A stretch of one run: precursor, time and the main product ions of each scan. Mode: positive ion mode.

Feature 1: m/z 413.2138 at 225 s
* '80.0530': 5
* '102.0646': 8
* '111.0756': 5
* '113.0252': 5
* '124.0810': 8
* '125.0953': 7
* '133.0838': 7
* '145.0620': 5
* '173.1008': 5
* '183.1357': 5
* '191.1275': 6
* '221.0997': 5
* '245.1360': 7
* '283.1293': 5
* '294.1300': 5
* '323.1324': 6
* '337.6759': 5
* '339.1797': 6
* '358.2379': 8
* '359.2285': 6
* '360.1948': 5
* '367.1919': 5
* '377.2321': 5
* '379.2551': 5
* '404.6998': 6
* '411.2048': 17
* '411.2668': 8
* '413.2175': 100

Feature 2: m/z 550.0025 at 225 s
* '80.0545': 8
* '87.0445': 15
* '89.0582': 70
* '90.0627': 5
* '102.0660': 40
* '124.0800': 27
* '133.0836': 100
* '135.0879': 7
* '142.0885': 11
* '144.0748': 9
* '146.0936': 33
* '155.0959': 17
* '156.1100': 6
* '166.0889': 9
* '168.1047': 12
* '175.0989': 5
* '177.1103': 67
* '199.1256': 23
* '221.1387': 14
* '243.1524': 18
* '253.1400': 5
* '265.1595': 12
* '307.1601': 9
* '351.1784': 6
* '467.7117': 5
* '547.2612': 12
* '547.3162': 13
* '548.2853': 5

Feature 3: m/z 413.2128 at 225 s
* '85.1026': 5
* '95.0855': 5
* '155.1079': 9
* '164.0869': 5
* '173.0939': 5
* '184.0749': 5
* '193.1021': 5
* '207.1421': 7
* '225.1506': 8
* '235.1339': 5
* '257.0731': 7
* '257.1432': 7
* '263.0938': 8
* '277.1872': 6
* '281.1397': 7
* '281.1718': 5
* '293.2373': 6
* '317.2065': 5
* '338.2271': 5
* '361.2416': 6
* '378.1858': 5
* '380.2462': 7
* '393.2252': 6
* '393.2604': 6
* '394.2634': 6
* '411.2005': 13
* '411.2742': 5
* '413.2144': 100

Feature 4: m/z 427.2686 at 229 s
* '85.0648': 2
* '86.0948': 2
* '123.0822': 3
* '132.0596': 2
* '133.0872': 4
* '145.0987': 3
* '153.0806': 2
* '167.0731': 5
* '167.1076': 2
* '168.1506': 3
* '169.1027': 2
* '195.0294': 3
* '207.1420': 4
* '209.1113': 3
* '213.1021': 2
* '222.1174': 2
* '225.1101': 2
* '268.0419': 3
* '277.0941': 3
* '300.1005': 2
* '311.1952': 2
* '332.1051': 2
* '335.2108': 3
* '347.2322': 3
* '351.1963': 3
* '425.2140': 5
* '425.2499': 11
* '427.2655': 100

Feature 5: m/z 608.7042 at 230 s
* '80.0537': 27
* '87.0412': 18
* '89.0573': 49
* '102.0671': 47
* '124.0798': 24
* '133.0850': 100
* '146.0940': 19
* '155.0988': 37
* '177.1104': 55
* '199.1194': 29
* '203.0211': 13
* '221.1391': 24
* '232.1297': 27
* '243.1459': 21
* '265.1618': 28
* '269.1348': 12
* '289.1788': 16
* '323.1900': 13
* '353.1017': 14
* '362.1747': 17
* '371.2247': 15
* '406.2300': 13
* '409.2148': 18
* '415.2432': 17
* '435.2332': 18
* '442.1985': 15
* '521.3251': 17
* '605.3220': 14

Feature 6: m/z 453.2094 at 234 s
* '99.0380': 8
* '167.0701': 5
* '197.1576': 7
* '209.0747': 15
* '231.0722': 5
* '231.1467': 5
* '251.1225': 5
* '265.1048': 10
* '267.1102': 7
* '291.1657': 7
* '292.1574': 5
* '295.1544': 6
* '309.1650': 10
* '317.1783': 7
* '335.1759': 29
* '336.1757': 10
* '349.1963': 6
* '359.8476': 7
* '375.2056': 6
* '377.1976': 6
* '379.2017': 7
* '393.2368': 6
* '433.2561': 10
* '435.2420': 6
* '437.2478': 6
* '450.2486': 13
* '451.2658': 100
* '453.2109': 88

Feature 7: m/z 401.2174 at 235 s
* '83.0867': 9
* '85.0646': 8
* '89.0584': 10
* '97.1028': 11
* '111.0776': 13
* '125.0942': 12
* '133.0829': 9
* '147.1124': 9
* '163.0783': 10
* '164.0988': 8
* '167.1109': 8
* '171.0999': 9
* '175.0979': 11
* '187.1082': 9
* '189.1152': 11
* '221.1425': 9
* '251.1166': 12
* '285.1628': 8
* '293.2131': 18
* '343.1654': 9
* '359.1420': 8
* '365.2224': 11
* '383.2304': 8
* '385.2256': 9
* '390.2096': 9
* '394.6881': 9
* '399.3136': 9
* '401.2196': 100

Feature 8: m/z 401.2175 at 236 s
* '81.0674': 9
* '95.0477': 9
* '114.0626': 11
* '123.0410': 9
* '131.0757': 13
* '151.1099': 19
* '157.0718': 12
* '161.1344': 11
* '183.0968': 14
* '197.1202': 11
* '202.0677': 9
* '225.1140': 11
* '245.1395': 11
* '271.1604': 10
* '275.2057': 17
* '279.1082': 11
* '293.2086': 18
* '329.0895': 10
* '367.3147': 9
* '377.6839': 9
* '381.2675': 13
* '383.2060': 18
* '383.2425': 23
* '384.1849': 10
* '386.3083': 11
* '399.2284': 14
* '399.3120': 21
* '401.2217': 100

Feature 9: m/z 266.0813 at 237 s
* '79.0521': 8
* '95.0734': 13
* '109.0652': 11
* '116.0613': 8
* '119.0831': 12
* '120.0611': 9
* '123.0422': 8
* '135.1107': 10
* '139.1122': 8
* '142.0682': 8
* '145.0996': 14
* '162.0918': 8
* '177.0860': 8
* '189.1439': 9
* '192.0919': 9
* '194.0321': 9
* '199.1078': 10
* '202.0870': 15
* '205.0268': 8
* '231.1399': 8
* '237.1126': 8
* '238.1379': 7
* '244.0756': 10
* '245.0754': 47
* '246.0757': 100
* '247.0712': 18
* '249.1471': 23
* '266.0829': 8

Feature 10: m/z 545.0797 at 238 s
* '80.0517': 8
* '89.0585': 74
* '109.1007': 8
* '124.0810': 14
* '133.0839': 100
* '146.0927': 23
* '155.0968': 30
* '162.1178': 8
* '164.1028': 13
* '177.1088': 80
* '188.1062': 9
* '191.1025': 11
* '199.1297': 15
* '221.0520': 9
* '221.1393': 17
* '225.1488': 8
* '247.0834': 8
* '261.1069': 11
* '265.1672': 15
* '280.1655': 11
* '283.1893': 10
* '309.1906': 8
* '353.1886': 10
* '371.2263': 8
* '468.2188': 8
* '525.2603': 9
* '542.3096': 11
* '543.3062': 24

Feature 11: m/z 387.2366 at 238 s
* '81.0708': 6
* '125.0965': 15
* '142.0209': 7
* '143.1090': 14
* '147.1197': 8
* '154.1339': 6
* '155.1032': 7
* '161.0993': 7
* '171.0995': 8
* '183.1383': 11
* '199.1379': 6
* '207.0561': 9
* '229.1410': 10
* '247.1026': 6
* '252.0926': 6
* '259.1237': 6
* '291.1075': 7
* '293.2217': 8
* '339.8404': 7
* '345.1647': 7
* '350.1898': 7
* '361.2032': 6
* '367.2410': 11
* '369.2207': 7
* '371.1858': 9
* '385.1880': 6
* '385.2581': 19
* '387.2385': 100

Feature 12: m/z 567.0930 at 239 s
* '80.0537': 9
* '89.0582': 100
* '93.0665': 11
* '102.0683': 12
* '111.0704': 10
* '124.0791': 51
* '133.0830': 59
* '146.0931': 51
* '155.0966': 35
* '168.1088': 18
* '177.1114': 77
* '190.1214': 13
* '199.1198': 19
* '206.1368': 10
* '207.1242': 14
* '221.1400': 16
* '222.1426': 15
* '229.0732': 10
* '243.1561': 18
* '251.1444': 11
* '265.1650': 10
* '353.2251': 15
* '385.2661': 9
* '527.4034': 11
* '564.2704': 10
* '564.3605': 35
* '565.3068': 45
* '565.3716': 79

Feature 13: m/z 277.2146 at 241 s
* '83.0498': 4
* '91.0499': 6
* '93.0700': 6
* '107.0847': 4
* '109.0638': 10
* '109.1031': 10
* '111.0798': 5
* '121.1008': 7
* '124.0798': 4
* '133.1014': 4
* '134.1052': 4
* '135.1183': 5
* '147.1168': 8
* '149.1302': 6
* '151.1142': 5
* '159.1151': 5
* '163.1450': 6
* '173.1298': 5
* '175.1464': 6
* '177.1255': 9
* '185.1072': 4
* '187.0691': 5
* '189.1068': 4
* '194.0996': 4
* '231.1707': 5
* '249.2204': 6
* '259.2081': 11
* '277.2170': 100

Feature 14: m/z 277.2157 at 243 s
* '81.0683': 9
* '85.0920': 9
* '93.0684': 13
* '94.0731': 8
* '95.0840': 16
* '106.0743': 10
* '109.1014': 18
* '123.1156': 10
* '133.0957': 17
* '135.1133': 24
* '136.0744': 10
* '137.0885': 9
* '159.0661': 11
* '161.1156': 9
* '163.1095': 17
* '165.1032': 9
* '167.1386': 13
* '184.0674': 9
* '195.1035': 10
* '197.0485': 10
* '205.1390': 10
* '218.1096': 10
* '223.0986': 13
* '229.0670': 9
* '246.1238': 11
* '258.1732': 16
* '259.2032': 9
* '277.2185': 100

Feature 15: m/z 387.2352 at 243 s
* '81.0672': 33
* '93.0674': 36
* '95.0506': 62
* '97.0986': 46
* '101.0945': 32
* '125.0912': 84
* '127.1170': 33
* '141.1258': 36
* '147.1204': 35
* '165.1286': 33
* '171.1015': 32
* '188.1118': 32
* '189.1102': 64
* '223.1641': 41
* '227.1239': 45
* '229.1406': 32
* '245.0735': 44
* '277.2113': 34
* '285.0767': 49
* '293.2118': 34
* '301.0891': 38
* '341.1511': 34
* '367.2561': 37
* '368.2455': 38
* '369.2056': 64
* '383.2130': 32
* '385.2075': 45
* '385.2614': 100

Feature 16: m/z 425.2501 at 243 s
* '124.0764': 4
* '125.0938': 4
* '127.1125': 3
* '139.1163': 3
* '162.0744': 3
* '195.0996': 5
* '203.1357': 3
* '209.1168': 5
* '223.0874': 4
* '235.1489': 3
* '245.1353': 3
* '249.1399': 4
* '261.1139': 5
* '268.0642': 3
* '325.1636': 6
* '328.1849': 4
* '332.2145': 5
* '361.2419': 5
* '369.1945': 10
* '371.2601': 4
* '385.1647': 4
* '388.2323': 3
* '411.2783': 3
* '414.1869': 3
* '423.1376': 4
* '423.2350': 33
* '423.2730': 8
* '425.2502': 100

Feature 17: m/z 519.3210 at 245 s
* '89.0573': 33
* '102.0641': 48
* '120.0530': 18
* '125.0942': 25
* '133.0835': 30
* '153.0874': 23
* '155.0969': 17
* '159.1195': 20
* '161.1311': 18
* '166.0903': 32
* '190.0885': 23
* '199.1297': 29
* '210.1230': 27
* '227.1289': 21
* '239.1194': 22
* '241.1302': 24
* '251.1219': 30
* '303.1656': 18
* '351.1633': 20
* '417.8973': 18
* '459.2739': 30
* '463.2668': 25
* '483.2484': 21
* '484.2865': 19
* '501.3114': 38
* '517.2137': 20
* '517.2887': 67
* '517.3141': 100

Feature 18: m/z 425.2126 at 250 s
* '99.0825': 6
* '123.0458': 7
* '125.0981': 5
* '137.0852': 5
* '143.1057': 12
* '165.0928': 9
* '183.0984': 7
* '183.1350': 5
* '238.1494': 6
* '239.1232': 6
* '246.7767': 7
* '250.1581': 5
* '263.0788': 9
* '271.0811': 6
* '285.1887': 7
* '293.2007': 5
* '297.1795': 5
* '322.2399': 7
* '341.1259': 8
* '371.2650': 6
* '393.2547': 6
* '405.2264': 5
* '408.3160': 6
* '412.4821': 7
* '423.1892': 13
* '423.2317': 41
* '423.3019': 8
* '425.2133': 100

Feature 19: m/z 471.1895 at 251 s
* '121.0620': 8
* '121.0996': 6
* '133.0861': 14
* '155.1031': 7
* '175.1153': 6
* '209.0468': 6
* '227.0578': 11
* '227.1227': 10
* '227.1646': 6
* '245.0683': 11
* '245.1464': 7
* '263.0796': 13
* '283.0874': 9
* '285.1089': 8
* '293.1367': 6
* '293.2072': 5
* '301.0999': 6
* '309.1719': 7
* '433.2937': 7
* '437.2839': 6
* '451.2769': 6
* '455.2374': 13
* '457.2580': 6
* '468.2747': 8
* '469.2193': 10
* '469.2550': 10
* '469.2986': 8
* '471.1930': 100

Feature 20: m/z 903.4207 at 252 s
* '157.0983': 4
* '205.0757': 4
* '227.0566': 10
* '245.0697': 9
* '246.0679': 5
* '263.0819': 6
* '283.0802': 4
* '289.1445': 4
* '295.2443': 5
* '301.0935': 12
* '319.1086': 11
* '406.1941': 5
* '421.2198': 5
* '435.2321': 4
* '435.2594': 4
* '455.2266': 11
* '456.2203': 4
* '469.2377': 6
* '471.1908': 100
* '472.1921': 26
* '475.1885': 5
* '475.2798': 5
* '501.2721': 4
* '546.3062': 5
* '730.1377': 4
* '755.4686': 6
* '901.5220': 5
* '903.4323': 11

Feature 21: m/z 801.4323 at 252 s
* '167.0950': 4
* '175.0995': 3
* '208.1398': 4
* '227.1213': 4
* '243.0315': 5
* '245.0714': 6
* '263.0788': 11
* '287.2080': 3
* '301.0953': 17
* '351.2190': 4
* '364.2341': 4
* '405.1940': 4
* '437.2831': 4
* '445.2533': 3
* '455.2261': 34
* '456.2323': 8
* '457.2219': 4
* '471.1909': 100
* '472.1937': 19
* '475.1965': 4
* '477.2245': 5
* '588.2889': 3
* '797.4826': 5
* '798.4149': 4
* '798.4783': 4
* '799.4182': 8
* '799.4990': 4
* '801.4279': 5

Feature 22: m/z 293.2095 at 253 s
* '93.0698': 7
* '95.0521': 11
* '97.0627': 13
* '97.0957': 7
* '107.0454': 7
* '107.0802': 8
* '112.0802': 7
* '115.0748': 10
* '124.0441': 10
* '153.0113': 7
* '155.0856': 8
* '155.1058': 14
* '157.0859': 10
* '163.1081': 8
* '165.1262': 9
* '178.1240': 8
* '215.1416': 14
* '223.1388': 9
* '233.1249': 8
* '235.0897': 12
* '239.0964': 11
* '259.1734': 7
* '273.1892': 10
* '274.1839': 8
* '275.1709': 13
* '275.1967': 11
* '277.1508': 10
* '293.2059': 100

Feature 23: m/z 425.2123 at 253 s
* '79.0554': 4
* '108.0429': 6
* '110.9791': 4
* '133.0611': 6
* '139.1103': 10
* '159.0808': 5
* '165.0540': 4
* '190.0945': 4
* '191.1069': 4
* '195.0990': 5
* '210.1155': 4
* '229.0558': 5
* '235.1314': 10
* '251.1252': 5
* '265.1118': 4
* '285.0208': 16
* '357.0804': 4
* '375.1327': 4
* '375.2178': 6
* '382.6798': 4
* '389.2496': 5
* '405.2871': 5
* '411.2647': 4
* '413.6922': 5
* '419.3099': 5
* '423.1263': 7
* '423.2370': 38
* '425.2141': 100

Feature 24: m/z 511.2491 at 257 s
* '107.0864': 9
* '147.1171': 6
* '173.0959': 6
* '175.0765': 5
* '175.1152': 5
* '177.0507': 6
* '213.1051': 5
* '222.1867': 6
* '243.0616': 6
* '267.1024': 6
* '267.1607': 8
* '270.1640': 5
* '283.1131': 7
* '285.0987': 18
* '293.1652': 6
* '332.1389': 5
* '333.1718': 6
* '351.2104': 6
* '446.2516': 5
* '459.2636': 6
* '476.2215': 5
* '508.1967': 5
* '508.2721': 7
* '508.3252': 6
* '509.2227': 14
* '509.2672': 16
* '509.3071': 20
* '511.2483': 100

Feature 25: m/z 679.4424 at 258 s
* '129.0648': 2
* '133.0803': 3
* '173.0974': 2
* '176.1300': 2
* '177.1082': 3
* '197.0983': 2
* '197.1315': 3
* '199.1292': 2
* '226.1349': 2
* '229.0700': 3
* '235.1481': 2
* '325.1568': 2
* '330.1698': 2
* '349.1990': 15
* '350.1924': 2
* '350.2170': 4
* '351.2147': 100
* '352.2179': 20
* '353.1354': 2
* '353.2289': 17
* '354.2335': 4
* '355.2369': 2
* '385.1898': 2
* '392.2484': 2
* '514.3066': 2
* '675.9022': 3
* '676.3977': 2
* '677.3843': 6

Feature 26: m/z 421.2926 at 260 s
* '85.0627': 7
* '87.0405': 8
* '124.0376': 7
* '133.0933': 11
* '151.1121': 7
* '155.1035': 7
* '159.1203': 10
* '164.0534': 8
* '175.1163': 8
* '233.1150': 7
* '235.1305': 10
* '236.0671': 7
* '237.0775': 7
* '247.0923': 8
* '253.0986': 7
* '258.1015': 8
* '265.1467': 8
* '283.0957': 10
* '347.2239': 8
* '357.2380': 10
* '361.2400': 12
* '387.1971': 9
* '389.2737': 12
* '403.2686': 8
* '417.1607': 7
* '419.2043': 36
* '419.2407': 97
* '421.2899': 100

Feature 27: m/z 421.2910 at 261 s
* '85.0949': 5
* '99.0425': 6
* '115.0754': 7
* '117.0896': 5
* '161.1337': 5
* '164.1494': 5
* '187.0941': 5
* '193.1238': 10
* '195.0942': 7
* '211.0936': 7
* '212.1029': 5
* '215.1333': 5
* '275.0813': 5
* '278.2006': 5
* '290.1163': 6
* '333.6596': 5
* '341.1200': 6
* '343.2239': 5
* '348.7089': 5
* '354.1485': 7
* '359.2335': 5
* '361.1981': 5
* '361.2354': 10
* '402.1411': 5
* '403.2929': 5
* '419.2362': 64
* '419.2735': 56
* '421.2916': 100

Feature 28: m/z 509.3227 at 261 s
* '107.0826': 9
* '123.0922': 8
* '125.0950': 11
* '131.0385': 9
* '133.0843': 16
* '169.1098': 8
* '191.1423': 9
* '199.1319': 7
* '217.1473': 11
* '254.8145': 7
* '267.1147': 9
* '283.1641': 9
* '319.1489': 7
* '346.1473': 10
* '349.1686': 9
* '360.2089': 8
* '376.1517': 7
* '450.2334': 8
* '485.2263': 8
* '491.2829': 10
* '494.3247': 8
* '500.0652': 8
* '506.3012': 22
* '507.1935': 9
* '507.2607': 32
* '507.3014': 42
* '507.3639': 9
* '509.3224': 100

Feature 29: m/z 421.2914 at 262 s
* '87.0455': 3
* '89.0612': 4
* '102.0817': 4
* '133.1067': 4
* '163.1147': 6
* '187.1392': 4
* '190.1541': 3
* '192.1181': 3
* '205.0969': 4
* '221.0874': 4
* '227.0294': 4
* '228.1005': 3
* '233.1138': 3
* '243.1165': 3
* '245.1161': 6
* '259.2059': 4
* '321.1686': 4
* '345.1853': 4
* '347.2154': 3
* '361.2396': 4
* '367.1748': 3
* '384.2130': 5
* '401.2614': 5
* '403.2817': 12
* '404.2891': 4
* '405.2784': 4
* '419.2692': 41
* '421.2897': 100

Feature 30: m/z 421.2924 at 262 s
* '133.1034': 2
* '135.1185': 2
* '137.0575': 2
* '167.0705': 3
* '169.1119': 3
* '171.1004': 4
* '199.0165': 2
* '205.1344': 2
* '209.1191': 3
* '212.0933': 4
* '214.0985': 3
* '221.1128': 2
* '229.0873': 3
* '233.0793': 2
* '275.1309': 3
* '297.1210': 3
* '299.6727': 2
* '306.1725': 3
* '315.1486': 2
* '319.1246': 2
* '365.1235': 2
* '372.2117': 3
* '401.2158': 3
* '401.2648': 2
* '405.2642': 4
* '419.1577': 5
* '419.2739': 41
* '421.2899': 100

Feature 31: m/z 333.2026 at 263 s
* '99.0927': 5
* '110.1074': 6
* '117.0497': 7
* '121.0621': 7
* '149.0586': 5
* '152.1507': 7
* '155.1083': 8
* '167.0646': 5
* '171.1174': 5
* '175.1136': 5
* '183.1575': 5
* '186.0892': 8
* '189.0891': 6
* '216.1427': 9
* '241.1430': 5
* '241.2010': 7
* '248.1557': 5
* '257.1387': 5
* '267.1247': 5
* '268.2079': 6
* '282.1423': 5
* '313.2162': 8
* '314.1448': 5
* '314.1812': 6
* '322.9758': 7
* '331.1530': 5
* '331.1838': 9
* '333.2048': 100

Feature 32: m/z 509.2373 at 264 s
* '89.0581': 11
* '115.0708': 15
* '121.0287': 10
* '127.1131': 10
* '128.0524': 13
* '135.1165': 11
* '141.0865': 11
* '143.1018': 10
* '154.0468': 9
* '155.0907': 11
* '163.1077': 11
* '177.1073': 10
* '189.1534': 10
* '194.1212': 10
* '243.1119': 9
* '245.1379': 12
* '250.1900': 10
* '258.1498': 12
* '264.1777': 11
* '278.1356': 10
* '291.1439': 10
* '317.1725': 11
* '489.2366': 12
* '506.3130': 23
* '506.8068': 20
* '507.2314': 21
* '507.2866': 54
* '509.2402': 100

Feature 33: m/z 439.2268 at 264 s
* '89.0574': 4
* '99.0483': 4
* '125.0974': 3
* '137.0979': 4
* '139.0693': 4
* '153.0987': 3
* '163.0589': 6
* '171.0980': 4
* '192.1349': 4
* '199.1387': 3
* '211.0883': 5
* '223.0845': 4
* '246.9825': 4
* '255.1237': 4
* '264.1657': 4
* '267.1205': 9
* '283.1434': 4
* '294.1104': 4
* '312.0829': 4
* '312.1228': 6
* '385.1913': 4
* '401.2656': 4
* '405.2598': 7
* '407.2881': 4
* '436.2689': 5
* '437.2124': 16
* '437.2533': 22
* '439.2308': 100

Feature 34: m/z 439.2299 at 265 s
* '93.0711': 3
* '101.0574': 4
* '121.0579': 4
* '121.1028': 3
* '123.0840': 4
* '146.0906': 3
* '163.1125': 4
* '181.0844': 4
* '188.0253': 3
* '211.0951': 3
* '227.1262': 7
* '245.1388': 3
* '267.1615': 3
* '285.0191': 4
* '294.1165': 9
* '304.1481': 3
* '312.1391': 5
* '319.2168': 3
* '343.1565': 3
* '365.2368': 4
* '367.2603': 3
* '398.1301': 3
* '401.2394': 3
* '436.2709': 8
* '437.2070': 7
* '437.2451': 12
* '437.2817': 11
* '439.2307': 100

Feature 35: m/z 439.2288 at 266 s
* '101.0535': 3
* '157.1231': 2
* '163.1165': 4
* '165.1243': 4
* '175.0979': 4
* '203.1852': 3
* '227.1239': 3
* '249.1084': 5
* '251.1206': 3
* '257.1718': 3
* '262.1424': 3
* '267.1061': 4
* '270.1268': 3
* '283.1620': 3
* '288.1389': 3
* '293.1608': 2
* '294.1177': 9
* '312.1287': 4
* '365.1579': 5
* '369.1959': 3
* '395.1177': 3
* '401.2610': 2
* '403.2536': 3
* '407.2875': 3
* '423.1284': 3
* '436.2822': 4
* '437.2583': 13
* '439.2272': 100

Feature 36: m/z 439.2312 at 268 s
* '113.0587': 2
* '133.0574': 2
* '137.0921': 2
* '139.1104': 5
* '141.1023': 2
* '181.0483': 2
* '211.0899': 5
* '227.1247': 2
* '229.1437': 2
* '239.1246': 2
* '264.1628': 4
* '273.1074': 2
* '280.1504': 4
* '294.1187': 8
* '312.1296': 4
* '403.2481': 6
* '419.2356': 2
* '421.2279': 4
* '423.1004': 2
* '423.1298': 5
* '423.2127': 3
* '424.1247': 3
* '425.2544': 6
* '436.2752': 7
* '436.6594': 2
* '437.2155': 5
* '437.2549': 12
* '439.2309': 100

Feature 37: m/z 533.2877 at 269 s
* '115.0723': 11
* '123.0384': 11
* '189.1113': 16
* '208.1345': 12
* '209.2534': 13
* '228.1462': 12
* '231.1121': 13
* '249.0975': 12
* '251.1226': 15
* '259.1725': 13
* '268.9602': 13
* '269.1250': 11
* '327.1860': 13
* '335.1838': 20
* '345.1902': 15
* '367.2271': 12
* '373.1715': 16
* '375.2738': 11
* '391.2087': 12
* '419.2342': 14
* '438.1992': 13
* '477.2747': 19
* '515.2877': 16
* '517.3069': 33
* '530.3462': 23
* '531.2477': 26
* '531.2952': 100
* '531.6758': 13

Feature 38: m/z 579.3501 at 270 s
* '89.0590': 30
* '109.0623': 13
* '131.0663': 10
* '150.0921': 9
* '163.1147': 15
* '169.0561': 9
* '184.1146': 10
* '199.0645': 10
* '207.0593': 9
* '225.1119': 10
* '233.1202': 8
* '261.0726': 9
* '335.2324': 11
* '361.1972': 11
* '363.2119': 12
* '379.2202': 11
* '381.7187': 9
* '411.1985': 9
* '437.2399': 9
* '482.3704': 9
* '505.2884': 9
* '550.3300': 12
* '561.3510': 16
* '576.2765': 10
* '576.3334': 9
* '576.3616': 10
* '577.3358': 100
* '579.3492': 80

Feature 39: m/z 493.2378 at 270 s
* '81.0705': 5
* '125.0898': 8
* '133.0633': 5
* '134.0404': 4
* '135.0827': 5
* '151.0697': 5
* '154.1265': 4
* '157.0918': 5
* '167.0773': 5
* '189.0971': 5
* '214.1035': 5
* '223.1358': 4
* '227.1208': 5
* '249.1048': 13
* '277.1724': 5
* '303.1513': 4
* '305.1353': 6
* '324.1421': 5
* '333.1734': 5
* '346.0658': 5
* '350.2204': 4
* '381.0481': 4
* '421.2528': 5
* '475.2883': 5
* '490.2350': 8
* '490.2869': 5
* '491.2921': 37
* '493.2398': 100

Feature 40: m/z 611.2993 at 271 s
* '107.0686': 15
* '143.1069': 19
* '155.0989': 14
* '179.1087': 14
* '194.1708': 13
* '200.0252': 15
* '221.1338': 25
* '243.1001': 16
* '247.0834': 21
* '254.1146': 15
* '305.2137': 28
* '307.1601': 16
* '338.1825': 13
* '347.1809': 16
* '354.2477': 14
* '383.2471': 14
* '395.2317': 16
* '410.0594': 13
* '451.2320': 15
* '463.0500': 13
* '558.3446': 24
* '581.8375': 14
* '591.3438': 33
* '608.2539': 14
* '608.3514': 52
* '608.3995': 14
* '609.3219': 100
* '609.3625': 63

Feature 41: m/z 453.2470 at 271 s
* '81.0696': 10
* '82.0721': 8
* '107.0834': 11
* '143.0901': 11
* '148.1169': 8
* '179.0176': 8
* '189.1159': 18
* '189.1650': 9
* '195.0683': 9
* '223.1366': 11
* '226.0955': 8
* '227.1028': 10
* '227.1286': 8
* '230.1148': 9
* '245.1307': 16
* '261.1562': 9
* '285.0342': 15
* '285.1804': 10
* '307.1570': 9
* '333.2087': 10
* '341.1903': 12
* '397.0576': 9
* '433.2699': 11
* '450.2914': 9
* '451.1645': 17
* '451.2243': 56
* '451.2734': 92
* '453.2451': 100

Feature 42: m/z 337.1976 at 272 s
* '131.0868': 7
* '135.1178': 4
* '151.1006': 5
* '162.0974': 4
* '183.0377': 4
* '185.0823': 4
* '188.0963': 4
* '192.1006': 4
* '209.1306': 4
* '211.0777': 4
* '211.1784': 3
* '212.1038': 3
* '230.1172': 3
* '236.0963': 3
* '242.1163': 4
* '244.0734': 4
* '254.1814': 4
* '269.0975': 4
* '271.1251': 4
* '301.2147': 6
* '301.2523': 4
* '317.2180': 5
* '321.2407': 4
* '331.1602': 4
* '335.1056': 4
* '335.1807': 35
* '335.2187': 100
* '337.1985': 92

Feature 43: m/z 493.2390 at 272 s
* '81.0650': 8
* '87.0404': 6
* '115.0680': 7
* '121.1001': 9
* '123.0794': 8
* '127.1134': 7
* '137.0496': 7
* '173.1179': 8
* '185.0478': 6
* '187.0981': 6
* '199.1409': 7
* '211.0862': 6
* '223.1329': 7
* '241.1354': 6
* '249.1112': 12
* '249.1550': 5
* '255.1047': 7
* '257.0696': 7
* '309.2053': 8
* '335.1703': 7
* '450.2968': 6
* '451.2763': 7
* '475.3014': 6
* '476.3019': 7
* '490.2813': 12
* '491.2980': 40
* '491.3595': 7
* '493.2413': 100

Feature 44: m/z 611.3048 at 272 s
* '89.0586': 22
* '123.0409': 14
* '161.1329': 16
* '183.0975': 12
* '197.0806': 14
* '221.1378': 11
* '303.0930': 14
* '314.1131': 11
* '319.1469': 10
* '324.1775': 10
* '339.1425': 9
* '381.2316': 9
* '407.2382': 11
* '415.1496': 17
* '420.2385': 11
* '451.1925': 16
* '480.2144': 10
* '555.2873': 10
* '575.3193': 13
* '590.3575': 11
* '591.3262': 10
* '608.3088': 22
* '608.4066': 24
* '609.2820': 19
* '609.3228': 62
* '609.3594': 33
* '609.4424': 15
* '611.3028': 100

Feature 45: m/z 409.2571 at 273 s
* '101.0585': 7
* '113.0555': 8
* '114.0520': 11
* '130.0533': 10
* '131.0794': 13
* '143.0798': 9
* '145.1043': 8
* '153.0891': 9
* '155.1040': 7
* '194.9651': 7
* '200.1083': 11
* '205.1310': 14
* '229.1600': 7
* '231.1156': 8
* '258.1133': 9
* '287.0908': 7
* '289.1771': 7
* '293.1762': 8
* '293.2147': 14
* '309.1791': 8
* '337.1861': 11
* '343.2064': 7
* '351.2126': 9
* '369.1956': 7
* '391.2333': 9
* '391.3094': 11
* '407.2418': 67
* '409.2542': 100

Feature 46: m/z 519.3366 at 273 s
* '89.0613': 9
* '109.0910': 7
* '111.0854': 7
* '161.0977': 8
* '211.0937': 8
* '221.1250': 6
* '223.1291': 10
* '234.1667': 6
* '255.1373': 9
* '275.2007': 6
* '291.1893': 9
* '292.2150': 6
* '299.1511': 6
* '349.1695': 6
* '359.2019': 6
* '363.2071': 7
* '385.1665': 6
* '449.2763': 6
* '474.1432': 7
* '491.2683': 7
* '501.3275': 8
* '503.2996': 8
* '503.3345': 9
* '516.2415': 9
* '517.2764': 37
* '517.3118': 48
* '517.3848': 6
* '519.3336': 100

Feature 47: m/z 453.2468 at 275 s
* '99.0788': 5
* '113.0639': 5
* '137.1001': 7
* '143.0871': 6
* '147.1171': 10
* '149.0976': 7
* '156.0573': 6
* '163.1075': 5
* '171.0930': 5
* '191.1176': 14
* '211.1369': 5
* '227.1205': 7
* '233.1516': 5
* '235.1341': 9
* '236.1387': 5
* '243.1423': 6
* '267.1189': 12
* '289.0398': 5
* '289.1843': 5
* '292.1461': 5
* '317.6655': 5
* '351.1838': 8
* '384.1432': 7
* '401.2993': 6
* '419.3083': 8
* '451.1807': 6
* '451.2672': 56
* '453.2445': 100

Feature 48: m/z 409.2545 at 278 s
* '81.0707': 5
* '125.0964': 8
* '139.1068': 6
* '145.1022': 5
* '161.0603': 5
* '165.0731': 4
* '167.0803': 4
* '179.0858': 5
* '195.0968': 4
* '196.1348': 5
* '203.1436': 4
* '215.0619': 5
* '229.1583': 4
* '236.1609': 5
* '239.0293': 4
* '269.1888': 4
* '271.1832': 5
* '291.1978': 5
* '299.1418': 4
* '334.2372': 5
* '381.1354': 4
* '391.2363': 6
* '393.2585': 7
* '406.7257': 7
* '407.2008': 6
* '407.2404': 30
* '407.2775': 12
* '409.2542': 100

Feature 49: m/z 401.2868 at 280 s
* '97.0973': 5
* '106.0798': 7
* '109.0620': 7
* '115.0765': 7
* '116.9615': 6
* '125.0939': 9
* '127.0782': 9
* '133.0993': 10
* '171.0780': 6
* '176.0986': 5
* '185.9383': 7
* '193.1214': 6
* '196.1391': 5
* '200.0706': 8
* '228.0636': 7
* '240.1071': 6
* '242.1708': 9
* '243.0204': 6
* '254.1932': 8
* '267.0950': 8
* '269.1721': 6
* '271.1664': 6
* '276.2063': 7
* '282.1550': 7
* '353.1993': 6
* '399.2461': 11
* '399.3101': 6
* '401.2834': 100

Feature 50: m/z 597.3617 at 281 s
* '87.0388': 6
* '103.0711': 7
* '133.0886': 7
* '149.1047': 7
* '165.0900': 11
* '195.1131': 6
* '205.1418': 8
* '208.0957': 7
* '227.1308': 13
* '231.1620': 7
* '252.0384': 7
* '267.1611': 9
* '285.7049': 6
* '311.2203': 6
* '323.6918': 7
* '333.2021': 8
* '351.2015': 7
* '409.2520': 15
* '423.1953': 11
* '427.2408': 7
* '435.2363': 7
* '448.2462': 7
* '495.2781': 13
* '546.3774': 9
* '594.3303': 15
* '595.1934': 7
* '595.3405': 50
* '597.3636': 100

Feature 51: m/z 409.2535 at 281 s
* '121.1014': 5
* '133.0990': 8
* '143.1039': 8
* '151.0775': 5
* '154.1213': 8
* '175.1124': 5
* '197.1532': 5
* '211.1325': 6
* '217.0936': 6
* '221.1318': 5
* '223.1650': 5
* '231.1385': 5
* '234.1307': 6
* '235.1258': 7
* '257.0412': 7
* '257.1292': 5
* '267.1565': 10
* '272.0935': 5
* '275.1591': 5
* '285.2407': 7
* '292.2024': 5
* '300.0996': 5
* '351.9896': 6
* '365.1575': 5
* '371.2069': 8
* '391.2480': 5
* '407.2379': 27
* '409.2558': 100
